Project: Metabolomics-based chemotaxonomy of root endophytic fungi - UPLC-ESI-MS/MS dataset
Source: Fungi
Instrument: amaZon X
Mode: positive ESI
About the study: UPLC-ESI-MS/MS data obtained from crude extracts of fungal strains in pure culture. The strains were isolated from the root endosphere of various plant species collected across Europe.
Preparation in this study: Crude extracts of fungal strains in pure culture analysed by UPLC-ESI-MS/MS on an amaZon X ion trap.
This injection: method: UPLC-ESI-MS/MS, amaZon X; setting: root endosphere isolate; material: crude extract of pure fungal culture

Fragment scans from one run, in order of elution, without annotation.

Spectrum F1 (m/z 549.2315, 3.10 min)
m/z 438.0350   66; 439.0378   100; 440.0348   27; 441.0426   9; 505.0551   11; 506.0345   9; 521.0060   21; 530.0262   13; 531.0112   42; 532.0112   23.

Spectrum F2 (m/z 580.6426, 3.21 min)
m/z 272.0387   21; 302.0462   100; 303.0038   10; 335.1168   14; 529.9789   8; 545.9958   9; 546.9843   8; 548.9926   14; 549.9822   6; 562.0363   8.

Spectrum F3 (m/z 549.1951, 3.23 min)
m/z 411.0049   10; 438.0405   60; 439.0154   100; 440.0446   31; 487.0275   11; 505.0173   16; 513.0399   10; 529.9895   21; 530.9868   46; 532.0015   24.

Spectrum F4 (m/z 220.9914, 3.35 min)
m/z 111.0511   66; 112.0337   64; 150.0530   74; 173.0220   54; 175.1993   100; 193.0530   57; 198.0528   51; 200.7859   81; 201.0238   53; 202.0690   56.

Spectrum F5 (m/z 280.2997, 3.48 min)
m/z 159.0527   27; 161.0535   30; 177.0691   45; 179.0514   60; 187.0710   61; 202.0511   50; 205.0376   69; 208.0448   100; 220.0466   30; 248.0297   26.

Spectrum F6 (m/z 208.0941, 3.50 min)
m/z 129.9909   15; 133.0710   16; 136.0530   15; 148.0806   32; 158.2069   12; 164.1530   15; 176.0484   100; 177.9832   12; 178.2055   11; 187.9762   22.

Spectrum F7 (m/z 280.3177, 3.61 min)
m/z 159.0554   21; 161.0849   41; 163.0149   20; 177.0820   36; 179.0706   35; 187.0328   51; 202.0667   43; 205.0692   52; 208.0696   100; 220.0829   22.

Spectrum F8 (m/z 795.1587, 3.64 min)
m/z 569.0229   100; 585.0174   44; 656.9586   61; 704.4308   42; 733.0223   54; 758.9553   67; 773.9925   49; 776.0573   49; 776.7093   49; 776.9980   64.

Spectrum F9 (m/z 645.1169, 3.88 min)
m/z 198.9992   3; 228.0161   3; 254.0315   11; 271.0412   7; 272.0300   18; 273.0059   5; 302.0284   24; 303.0427   4; 334.0408   100; 335.0605   21.

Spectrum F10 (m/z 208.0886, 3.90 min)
m/z 132.9906   19; 135.0860   21; 148.0162   98; 158.9280   22; 160.0422   30; 160.8994   55; 161.1439   35; 176.0283   100; 178.0467   83; 188.0262   40.

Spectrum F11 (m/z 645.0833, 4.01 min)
m/z 272.1224   21; 301.9933   33; 333.0439   11; 334.0661   100; 335.0290   29; 581.1409   10; 583.0239   13; 607.9128   21; 625.1364   10; 626.0151   18.

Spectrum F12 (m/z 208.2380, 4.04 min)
m/z 109.0912   23; 148.0526   20; 177.0530   40; 177.9593   47; 184.8970   26; 187.9900   20; 189.0473   97; 190.1787   31; 190.8718   37; 191.0944   100.

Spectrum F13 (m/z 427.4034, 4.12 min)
m/z 201.0931   100; 226.1991   47; 227.1240   86; 253.0842   52; 271.1663   97; 282.0992   42; 293.0785   92; 300.1564   75; 311.1164   48; 409.1688   72.

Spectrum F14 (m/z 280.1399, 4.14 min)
m/z 161.0671   100; 177.0798   34; 179.0598   62; 187.0602   38; 192.0342   88; 202.0500   42; 205.0641   55; 208.0513   34; 220.0412   30; 262.0164   32.

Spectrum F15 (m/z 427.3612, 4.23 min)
m/z 184.0782   26; 201.0089   23; 300.1438   19; 368.0523   19; 385.0240   18; 391.0435   20; 408.0345   33; 409.0464   81; 410.1228   100; 411.0414   28.

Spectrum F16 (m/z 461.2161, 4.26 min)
m/z 133.0647   9; 177.0927   7; 371.1815   5; 411.1671   19; 429.1701   100; 430.1409   26; 431.1718   5; 441.1401   5; 443.1292   13; 444.1860   9.

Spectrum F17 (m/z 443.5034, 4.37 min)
m/z 223.0658   13; 271.0909   52; 298.1683   20; 311.1365   15; 383.1415   28; 393.2049   15; 410.1528   100; 411.1025   22; 426.0711   12; 427.1128   16.

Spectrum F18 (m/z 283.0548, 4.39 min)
m/z 177.0889   3; 209.0633   4; 219.0269   12; 237.0317   3; 246.9927   16; 247.2492   3; 263.0663   5; 264.0978   6; 265.0101   100; 266.0657   7.

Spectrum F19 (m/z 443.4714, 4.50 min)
m/z 205.0628   29; 223.1060   29; 271.1069   71; 383.1204   44; 410.1806   100; 411.1473   31; 415.1836   77; 425.1179   58; 426.1780   44; 427.1613   86.

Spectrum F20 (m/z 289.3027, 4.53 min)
m/z 149.0717   14; 177.0757   100; 178.0446   10; 195.0095   25; 229.0681   29; 245.1429   9; 247.0872   8; 260.9978   16; 269.1278   15; 271.1284   35.

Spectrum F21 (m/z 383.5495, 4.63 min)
m/z 221.0333   21; 235.0360   32; 249.0939   23; 287.0969   22; 293.1263   24; 341.0528   59; 356.0843   100; 364.2397   22; 365.1384   58; 366.0181   23.

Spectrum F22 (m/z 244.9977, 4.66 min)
m/z 173.0942   13; 199.0915   10; 201.0935   15; 209.0759   5; 215.1084   100; 216.1058   20; 217.1480   10; 225.0871   58; 226.0479   7; 227.1382   7.

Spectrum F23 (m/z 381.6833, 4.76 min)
m/z 157.0774   100; 227.0745   56; 237.1018   38; 260.1279   27; 273.1355   32; 275.1606   39; 277.0943   37; 303.1130   37; 353.1537   41; 363.1453   70.

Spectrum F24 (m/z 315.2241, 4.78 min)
m/z 209.0676   12; 227.1443   16; 237.0883   34; 245.0621   10; 255.0862   100; 256.0944   11; 257.1026   11; 269.0875   22; 287.0927   56; 297.0947   53.

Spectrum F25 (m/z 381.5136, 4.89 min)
m/z 247.0933   22; 275.1383   30; 285.1358   69; 293.1335   23; 303.1485   60; 317.1288   34; 321.1780   32; 335.1622   51; 345.1075   29; 363.1345   100.

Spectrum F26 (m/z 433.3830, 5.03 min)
m/z 195.1463   33; 196.1556   7; 223.1022   100; 224.1174   11; 251.1085   42; 252.0888   7; 397.1315   12; 414.1064   5; 415.1154   26; 416.0954   6.

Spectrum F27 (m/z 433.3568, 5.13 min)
m/z 195.1195   19; 223.1121   53; 251.0653   28; 299.0779   17; 397.1366   25; 401.1134   15; 414.1650   28; 415.1326   100; 416.1177   25; 417.0422   12.

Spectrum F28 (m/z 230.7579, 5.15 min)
m/z 161.0410   100; 170.9940   23; 175.0148   28; 183.0022   33; 184.9751   26; 195.1039   58; 203.1677   80; 211.0245   54; 212.0701   39; 213.0101   78.

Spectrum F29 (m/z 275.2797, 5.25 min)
m/z 146.9950   100; 177.0291   71; 201.1376   65; 213.0927   70; 215.9921   36; 229.1477   62; 231.0741   57; 233.0584   52; 247.0594   44; 257.0252   79.

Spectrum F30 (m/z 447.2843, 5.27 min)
m/z 209.1386   23; 210.1337   6; 237.1264   100; 238.0904   12; 265.1212   29; 266.1028   8; 411.1544   16; 428.1582   4; 429.1550   28; 430.1157   11.

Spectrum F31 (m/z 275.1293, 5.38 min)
m/z 213.0637   88; 227.1142   99; 229.1613   44; 231.1033   64; 239.0015   27; 241.0270   33; 245.1747   44; 255.1110   100; 256.0448   35; 257.0560   89.

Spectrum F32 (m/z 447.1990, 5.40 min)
m/z 237.0862   36; 291.0524   48; 335.0424   26; 351.0422   18; 409.1776   19; 411.1199   32; 427.1851   52; 428.1421   100; 429.1353   82; 430.0786   21.

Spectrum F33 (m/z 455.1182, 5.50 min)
m/z 313.1783   5; 337.0711   6; 355.0967   100; 356.0479   18; 409.1241   9; 435.1458   13; 436.1645   12; 437.1199   31; 438.1502   7; 439.1478   7.

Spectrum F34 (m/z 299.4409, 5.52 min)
m/z 239.0808   27; 240.1580   7; 253.1192   23; 254.1513   8; 255.1365   21; 257.0607   30; 258.0940   9; 280.0268   8; 281.1041   100; 282.0592   8.

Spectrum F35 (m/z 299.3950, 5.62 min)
m/z 197.1615   10; 211.0791   14; 239.1138   66; 253.1337   16; 255.1054   33; 257.0311   33; 258.1311   9; 263.0663   9; 281.1084   100; 282.0911   13.

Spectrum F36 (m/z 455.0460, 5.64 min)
m/z 355.1063   47; 377.1514   13; 395.1163   20; 409.1394   15; 419.1484   21; 421.1430   20; 435.1127   64; 436.2149   18; 437.1520   100; 438.1340   18.

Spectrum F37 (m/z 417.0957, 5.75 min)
m/z 275.1516   37; 293.1263   39; 303.1552   63; 319.1336   36; 321.1342   94; 335.1902   45; 363.1755   55; 381.1573   98; 397.1266   56; 399.1449   100.

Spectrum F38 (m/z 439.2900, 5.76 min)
m/z 295.0687   31; 313.0524   19; 359.1592   20; 377.1177   25; 381.1099   57; 395.1164   30; 403.1396   18; 419.1343   24; 421.1481   100; 422.1174   26.

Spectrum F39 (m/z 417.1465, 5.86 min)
m/z 245.0973   7; 291.0985   27; 329.1115   71; 330.1230   13; 379.1385   14; 381.1857   15; 397.1402   100; 398.1585   28; 399.1769   32; 400.1802   6.

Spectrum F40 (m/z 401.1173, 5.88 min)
m/z 259.1130   12; 337.1832   16; 339.1168   17; 347.1892   15; 353.1933   12; 365.1858   40; 381.1684   57; 382.1795   17; 383.1857   100; 384.1394   11.

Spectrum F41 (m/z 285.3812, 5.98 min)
m/z 185.0539   9; 206.1657   13; 223.0304   19; 227.0859   23; 237.0846   14; 239.1135   21; 247.2077   17; 255.1883   11; 265.0935   23; 267.0589   100.

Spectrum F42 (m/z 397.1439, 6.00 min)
m/z 301.1739   13; 315.1669   100; 316.1208   18; 319.1253   18; 335.1046   13; 337.1176   13; 349.1960   11; 377.1527   37; 378.1137   13; 379.1611   42.

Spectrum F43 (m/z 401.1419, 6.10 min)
m/z 285.1282   10; 335.1686   10; 337.2510   17; 343.1958   12; 347.2162   12; 365.1803   58; 366.1594   13; 381.1695   29; 383.2119   100; 384.1677   24.

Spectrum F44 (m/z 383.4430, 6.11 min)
m/z 159.0544   10; 211.1169   9; 249.2023   9; 305.1580   11; 323.1279   16; 336.2130   9; 337.1898   16; 341.1480   10; 347.2628   19; 365.1587   100.

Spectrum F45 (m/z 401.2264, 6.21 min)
m/z 213.1266   22; 255.1379   12; 337.2060   18; 347.1779   17; 355.2232   11; 365.2047   47; 381.1503   34; 382.2060   14; 383.1902   100; 384.2031   16.

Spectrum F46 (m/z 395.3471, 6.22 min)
m/z 301.1213   16; 319.1950   16; 331.1591   20; 337.1115   24; 349.1977   28; 351.1205   15; 359.1569   26; 367.1774   29; 377.1454   100; 378.1977   22.

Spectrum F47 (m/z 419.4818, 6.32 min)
m/z 201.1520   2; 319.1707   4; 347.2322   3; 355.2167   4; 365.1950   16; 366.1804   4; 383.2134   48; 384.2259   12; 401.2033   100; 402.2367   20.

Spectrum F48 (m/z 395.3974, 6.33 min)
m/z 257.1048   11; 307.1165   12; 317.1172   26; 335.1036   39; 337.0951   10; 349.0896   17; 359.1470   18; 376.1644   18; 377.1411   100; 378.1890   27.

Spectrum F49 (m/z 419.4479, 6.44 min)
m/z 243.1264   13; 365.2252   12; 382.1552   10; 383.2215   34; 384.1628   9; 389.1425   13; 400.2067   15; 401.2138   100; 402.1453   12; 404.1228   10.

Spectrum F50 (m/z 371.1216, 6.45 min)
m/z 259.0802   36; 265.0750   10; 307.1359   11; 309.1579   10; 311.1395   21; 323.1676   12; 333.1500   11; 335.0939   17; 351.1730   34; 353.1646   100.

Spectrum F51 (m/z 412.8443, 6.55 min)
m/z 337.0760   8; 349.1204   8; 351.1357   7; 367.1182   10; 369.1331   19; 377.1216   16; 393.1382   30; 394.1480   8; 395.1281   100; 396.1267   27.

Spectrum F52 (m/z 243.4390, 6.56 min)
m/z 197.1212   12; 199.1148   3; 201.0792   8; 215.1309   100; 225.0961   30.

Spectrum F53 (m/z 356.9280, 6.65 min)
m/z 201.1083   25; 227.0775   38; 243.1449   28; 245.1349   74; 258.0671   23; 309.1100   22; 311.1358   26; 319.1154   39; 337.1325   100; 338.1064   32.

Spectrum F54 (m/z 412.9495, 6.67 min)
m/z 227.1038   18; 243.1142   21; 333.1695   19; 349.1630   19; 355.1779   30; 367.1859   26; 377.1755   55; 393.1370   50; 394.1508   21; 395.1644   100.

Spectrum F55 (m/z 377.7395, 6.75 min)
m/z 299.1767   9; 317.1117   13; 319.1166   17; 331.1678   82; 332.1990   18; 333.1464   11; 341.1569   32; 349.0935   6; 359.1698   100; 360.1372   19.

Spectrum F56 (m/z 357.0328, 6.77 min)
m/z 243.1124   24; 258.0723   16; 269.0878   9; 295.1223   7; 309.1125   8; 311.2081   6; 319.1120   24; 337.1061   100; 338.1228   15; 339.1379   9.

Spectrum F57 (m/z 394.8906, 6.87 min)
m/z 293.0620   36; 309.1282   28; 317.1804   22; 331.1595   24; 335.1390   41; 349.1356   43; 359.1810   26; 375.1648   49; 377.1534   100; 378.1171   60.

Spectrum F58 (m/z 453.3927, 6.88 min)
m/z 205.0287   56; 285.1420   39; 302.0577   48; 303.1141   27; 337.0533   20; 353.1048   24; 434.1235   29; 435.1472   100; 436.1299   33; 437.1745   44.

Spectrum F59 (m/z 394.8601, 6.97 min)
m/z 243.1240   36; 255.0703   24; 293.1310   26; 319.1904   19; 331.1987   36; 335.1124   30; 349.1650   40; 359.1203   25; 377.1562   100; 378.1237   33.

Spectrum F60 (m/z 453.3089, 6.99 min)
m/z 285.0884   52; 377.1349   89; 378.1475   13; 395.1148   55; 396.1640   13; 417.1229   14; 433.1433   20; 435.1501   100; 436.1669   27; 437.1739   14.

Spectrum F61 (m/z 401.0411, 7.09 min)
m/z 335.2197   16; 337.2389   12; 347.1945   11; 353.1871   15; 363.1328   10; 365.2069   55; 366.2160   10; 381.2026   30; 383.1815   100; 384.2040   19.

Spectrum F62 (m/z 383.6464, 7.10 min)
m/z 223.1434   45; 283.1251   50; 305.1470   20; 307.1374   16; 323.1330   24; 325.1514   50; 337.1559   15; 347.1404   22; 365.1549   100; 366.1203   28.

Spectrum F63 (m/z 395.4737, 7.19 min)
m/z 243.1184   22; 291.1504   18; 331.1968   27; 333.1905   25; 335.2025   24; 337.1255   29; 349.1773   38; 359.1797   24; 377.1323   100; 378.1762   25.

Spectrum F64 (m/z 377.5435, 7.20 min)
m/z 283.1478   9; 317.1741   8; 319.1623   19; 331.1798   61; 332.2140   14; 333.2371   9; 341.1418   23; 349.1787   8; 359.1413   100; 360.1601   19.

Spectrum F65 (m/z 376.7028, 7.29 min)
m/z 277.1315   19; 313.1702   19; 315.1281   40; 329.1666   59; 331.1669   46; 333.1357   20; 347.1736   81; 357.1338   100; 358.1395   23; 359.1335   43.

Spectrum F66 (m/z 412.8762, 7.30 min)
m/z 227.1076   31; 349.1829   48; 351.1412   20; 365.1633   28; 375.1364   60; 376.1969   18; 377.1745   25; 393.1517   100; 394.1463   31; 395.1682   53.

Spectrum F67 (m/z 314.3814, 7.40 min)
m/z 135.1427   3; 151.0922   2; 233.1927   7; 250.2723   69; 251.2888   15; 268.2397   100; 269.2313   17; 278.2153   3; 296.2162   69; 297.2594   9.

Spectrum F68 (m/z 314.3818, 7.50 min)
m/z 233.2313   5; 250.2512   74; 251.1676   7; 268.2307   100; 269.0847   5; 269.2674   4; 271.1333   5; 295.0258   3; 296.2528   74; 297.1704   7.

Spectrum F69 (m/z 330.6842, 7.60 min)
m/z 231.1853   3; 241.2123   5; 266.2357   48; 267.2486   8; 268.2695   4; 284.2382   100; 285.2279   15; 312.2465   43; 313.2114   8; 314.1899   3.

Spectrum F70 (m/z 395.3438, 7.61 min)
m/z 243.1161   31; 289.2098   22; 291.1226   32; 317.1468   22; 331.1866   33; 335.1717   28; 349.1538   60; 359.1570   29; 377.1707   100; 378.1659   23.

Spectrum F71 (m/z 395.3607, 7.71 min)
m/z 243.1189   62; 289.1611   36; 291.1361   41; 307.1598   37; 317.1331   33; 331.2042   43; 335.1595   38; 349.1819   60; 359.1729   36; 377.2202   100.

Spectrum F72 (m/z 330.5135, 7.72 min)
m/z 241.1434   8; 266.2237   37; 275.1081   14; 284.2170   100; 285.2133   14; 289.0754   8; 311.1591   11; 312.2167   39; 313.1649   31; 314.2046   15.

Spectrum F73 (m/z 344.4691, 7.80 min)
m/z 241.1611   9; 280.2495   49; 281.2783   8; 282.2776   5; 291.1087   7; 298.2555   39; 308.2385   5; 325.1343   5; 326.2406   100; 327.1865   16.

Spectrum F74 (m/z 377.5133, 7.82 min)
m/z 225.1581   27; 317.1748   37; 331.2061   81; 332.2142   20; 333.2047   16; 335.1598   32; 341.1530   22; 349.1864   20; 359.1443   100; 360.1725   16.

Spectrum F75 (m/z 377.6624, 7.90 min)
m/z 225.0807   18; 291.1493   23; 317.1721   32; 331.1924   68; 332.1925   20; 333.1991   25; 335.1752   23; 341.1422   20; 359.1562   100; 360.1843   19.

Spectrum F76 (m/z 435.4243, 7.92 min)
m/z 373.1731   21; 374.1986   4; 389.2591   5; 390.2198   3; 391.1816   100; 392.1534   23; 393.1359   3; 417.1598   23; 418.1902   11; 419.1539   4.

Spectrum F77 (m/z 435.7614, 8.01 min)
m/z 311.1176   2; 373.2694   4; 375.1921   100; 389.2315   2; 390.1068   2; 391.1685   34; 392.2054   8; 417.1518   9; 418.2572   3; 419.1970   37.

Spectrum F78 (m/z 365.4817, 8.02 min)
m/z 225.1477   16; 243.1263   14; 251.1503   11; 261.1624   12; 269.1298   9; 279.1536   40; 319.2508   19; 329.2506   9; 347.1863   100; 348.1808   17.

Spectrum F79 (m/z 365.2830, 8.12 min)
m/z 121.0679   89; 157.1166   55; 241.0725   34; 243.1664   60; 277.1072   100; 279.1046   27; 335.1662   62; 345.1863   69; 346.1810   32; 347.1692   31.

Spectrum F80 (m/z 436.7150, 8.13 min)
m/z 182.0310   9; 375.2563   13; 390.1950   6; 391.1770   100; 392.1834   25; 393.2543   6; 417.1693   73; 418.1685   27; 419.1624   16; 420.2883   16.

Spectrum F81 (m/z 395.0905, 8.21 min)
m/z 215.1709   29; 243.0527   56; 331.2098   53; 333.1918   64; 335.1792   32; 347.1601   39; 349.1814   47; 359.1450   44; 375.1514   91; 377.1461   100.

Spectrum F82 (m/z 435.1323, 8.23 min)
m/z 184.0301   7; 283.1047   6; 284.0623   10; 374.2840   10; 389.0852   11; 391.1763   100; 392.1856   21; 415.1249   15; 417.1974   40; 418.1793   18.

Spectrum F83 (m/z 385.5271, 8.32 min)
m/z 199.1163   15; 201.1287   19; 203.1351   16; 215.1300   24; 231.1065   14; 257.0906   13; 339.1845   20; 349.2189   40; 367.2357   100; 368.2128   20.

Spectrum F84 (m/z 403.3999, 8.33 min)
m/z 201.0953   8; 271.1096   4; 337.1968   5; 339.2228   5; 349.2238   20; 350.2328   5; 367.2191   65; 368.2370   16; 385.2307   100; 386.2475   18.

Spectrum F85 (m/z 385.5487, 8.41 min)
m/z 201.1207   15; 213.1083   16; 215.1342   19; 231.1223   18; 255.1994   12; 321.2331   24; 339.2729   16; 349.2128   36; 367.2234   100; 368.1981   22.

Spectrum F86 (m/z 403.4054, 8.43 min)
m/z 199.0609   5; 203.0784   4; 321.2290   6; 339.2160   8; 349.1562   15; 355.1416   5; 367.2204   55; 368.2517   10; 385.2108   100; 386.2935   14.

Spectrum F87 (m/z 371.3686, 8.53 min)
m/z 223.1235   9; 237.1073   9; 241.1308   73; 242.2109   10; 307.1451   40; 317.1774   9; 335.1762   59; 336.1660   14; 353.1425   100; 354.1192   17.

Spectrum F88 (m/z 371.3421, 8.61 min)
m/z 197.1246   10; 241.1323   80; 307.1964   55; 309.2082   11; 317.1479   13; 335.1550   51; 336.1495   13; 351.2019   11; 353.1372   100; 354.2054   21.

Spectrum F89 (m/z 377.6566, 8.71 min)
m/z 279.1626   11; 283.1400   9; 317.1910   18; 319.1481   15; 331.1834   62; 332.1864   16; 341.1771   23; 359.1648   100; 360.1729   25; 361.1870   9.

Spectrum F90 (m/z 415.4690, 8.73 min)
m/z 119.1263   100; 132.9653   17; 227.0968   25; 295.0323   19; 354.1260   9; 373.1278   26; 380.1485   10; 396.1695   34; 397.1696   66; 398.1912   23.

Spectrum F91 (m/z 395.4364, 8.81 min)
m/z 199.1174   31; 225.1042   100; 226.1043   17; 238.0839   15; 243.1185   79; 319.1747   19; 331.1801   22; 359.1519   25; 377.1564   75; 378.1992   16.

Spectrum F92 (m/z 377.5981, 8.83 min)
m/z 261.1372   9; 263.0898   17; 313.1504   12; 331.1801   38; 332.1504   10; 333.1841   9; 341.1770   20; 349.1362   10; 359.1388   100; 360.1482   24.

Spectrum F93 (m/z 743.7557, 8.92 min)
m/z 220.0708   10; 314.2596   9; 332.2557   14; 355.1162   13; 395.2341   25; 423.1710   100; 424.2206   25; 425.1076   7; 512.2151   16; 675.2597   19.

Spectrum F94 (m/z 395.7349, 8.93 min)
m/z 331.2105   71; 332.2118   23; 333.2408   20; 343.1924   23; 359.1627   40; 360.1761   16; 361.1680   37; 377.1646   100; 378.1747   17; 379.1923   55.

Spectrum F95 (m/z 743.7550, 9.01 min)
m/z 220.0779   13; 314.2919   9; 332.2708   9; 355.1481   13; 395.2019   20; 423.1676   100; 424.1789   20; 512.1952   29; 675.2332   19; 724.4083   6.

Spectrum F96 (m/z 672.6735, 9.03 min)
m/z 209.8968   11; 271.0626   11; 302.1024   19; 375.1696   19; 393.1571   100; 394.1895   25; 401.0845   9; 449.2003   16; 555.2104   10; 625.2004   9.

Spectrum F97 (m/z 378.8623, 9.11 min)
m/z 275.1480   25; 293.1036   29; 305.1380   11; 319.1996   12; 331.1370   8; 333.1925   20; 343.1394   14; 359.1857   8; 361.1665   100; 362.1714   16.

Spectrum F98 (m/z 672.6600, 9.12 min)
m/z 287.2221   11; 302.1310   17; 393.1453   100; 394.1412   9; 395.1993   49; 551.1693   9; 580.1541   19; 654.1741   19; 655.2992   12; 656.1964   16.

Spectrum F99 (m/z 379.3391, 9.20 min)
m/z 275.1136   24; 293.0962   48; 319.1807   17; 331.1993   10; 333.2029   29; 337.2072   57; 338.1854   13; 343.1410   16; 361.1811   100; 362.1902   26.

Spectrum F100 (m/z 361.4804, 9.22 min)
m/z 201.1125   11; 239.1288   6; 247.1298   7; 275.1134   100; 276.1089   16; 315.1689   8; 319.1714   12; 333.1838   21; 343.1392   34; 344.1608   6.

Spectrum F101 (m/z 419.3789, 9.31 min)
m/z 184.0659   8; 197.0275   5; 267.0931   10; 268.0363   11; 269.1000   18; 374.2151   4; 375.2148   100; 376.1815   18; 401.1895   7; 403.1535   3.

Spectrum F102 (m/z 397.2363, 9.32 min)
m/z 245.1484   16; 333.1815   50; 334.2128   11; 337.2052   16; 351.1541   27; 361.1608   41; 377.1627   14; 378.1832   17; 379.1654   100; 380.2129   18.

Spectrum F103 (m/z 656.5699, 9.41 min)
m/z 259.0826   18; 275.1092   15; 313.1479   16; 331.1731   55; 333.2001   16; 341.1531   16; 359.1319   31; 377.1404   100; 378.1549   22; 638.1964   23.

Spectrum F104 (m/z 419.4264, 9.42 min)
m/z 184.0593   76; 185.0125   16; 197.0772   33; 211.0497   23; 212.0930   12; 267.0893   34; 268.1057   100; 269.1195   92; 375.2113   49; 376.1580   14.

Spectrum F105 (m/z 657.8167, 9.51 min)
m/z 245.2154   20; 262.1409   21; 280.0256   14; 361.1605   19; 379.1210   46; 414.0853   100; 415.1115   16; 600.1892   20; 601.1855   19; 640.2171   23.

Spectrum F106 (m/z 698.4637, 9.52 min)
m/z 269.1016   20; 417.1855   14; 419.1490   76; 452.1345   100; 453.1522   24; 454.0891   22; 586.3540   71; 587.3936   25; 640.1454   14; 680.2845   13.

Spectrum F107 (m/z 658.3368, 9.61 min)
m/z 245.1135   27; 275.0844   30; 331.1741   22; 333.2380   21; 351.1839   23; 361.1425   31; 377.1486   33; 379.1901   100; 414.1108   63; 640.1407   36.

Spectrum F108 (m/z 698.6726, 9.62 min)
m/z 419.1950   25; 441.2087   10; 442.0906   6; 452.1503   14; 584.3070   8; 585.2927   6; 586.3608   100; 587.3127   36; 588.3368   6; 678.3514   13.

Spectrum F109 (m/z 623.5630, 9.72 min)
m/z 369.1589   40; 423.1441   100; 424.1702   13; 441.1682   18; 477.2244   48; 478.2704   16; 495.2092   49; 496.1589   14; 551.1039   74; 569.1439   53.

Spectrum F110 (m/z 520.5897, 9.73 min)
m/z 184.0078   95; 185.0126   6; 478.2943   2; 501.1726   4; 502.3006   100; 503.3091   23; 504.1245   3; 504.3005   4.

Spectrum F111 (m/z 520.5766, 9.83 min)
m/z 184.0489   31; 185.0457   2; 502.2898   100; 503.2545   23; 504.3235   6.

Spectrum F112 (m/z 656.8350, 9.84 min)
m/z 313.1484   23; 331.1899   58; 359.1684   33; 377.1765   100; 378.1842   30; 379.1822   47; 414.1213   51; 600.1964   29; 638.2248   41; 640.3252   24.

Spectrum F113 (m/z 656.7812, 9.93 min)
m/z 275.1017   17; 313.1640   23; 317.1434   16; 319.1666   13; 331.1817   69; 341.1777   22; 359.1505   36; 377.1826   100; 378.1953   19; 638.2245   30.

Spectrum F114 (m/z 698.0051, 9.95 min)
m/z 305.1403   22; 400.1467   100; 401.1807   49; 419.2343   48; 577.2017   31; 589.2871   23; 604.2125   21; 606.1558   52; 648.3218   24; 678.1910   28.

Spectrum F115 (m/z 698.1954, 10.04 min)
m/z 267.0253   25; 402.1784   100; 403.2134   20; 419.1575   20; 606.2231   18; 648.2355   36; 649.2418   24; 650.2428   41; 680.2452   29; 681.2073   13.

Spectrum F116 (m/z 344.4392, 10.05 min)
m/z 120.1387   67; 121.1613   19; 217.0580   14; 241.2406   15; 265.1782   19; 287.1155   12; 298.2359   15; 300.2551   100; 326.2314   11; 327.1267   10.

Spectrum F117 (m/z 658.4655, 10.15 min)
m/z 275.1085   14; 333.2147   18; 351.2188   23; 361.1421   17; 379.1937   100; 380.1519   20; 414.1161   43; 415.0853   13; 638.2117   10; 641.3411   10.

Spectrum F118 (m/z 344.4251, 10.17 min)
m/z 120.1028   13; 184.1927   24; 186.2363   100; 187.2186   17; 202.1772   10; 299.1310   11; 300.2974   10; 325.1723   14; 326.2560   11; 342.3446   15.
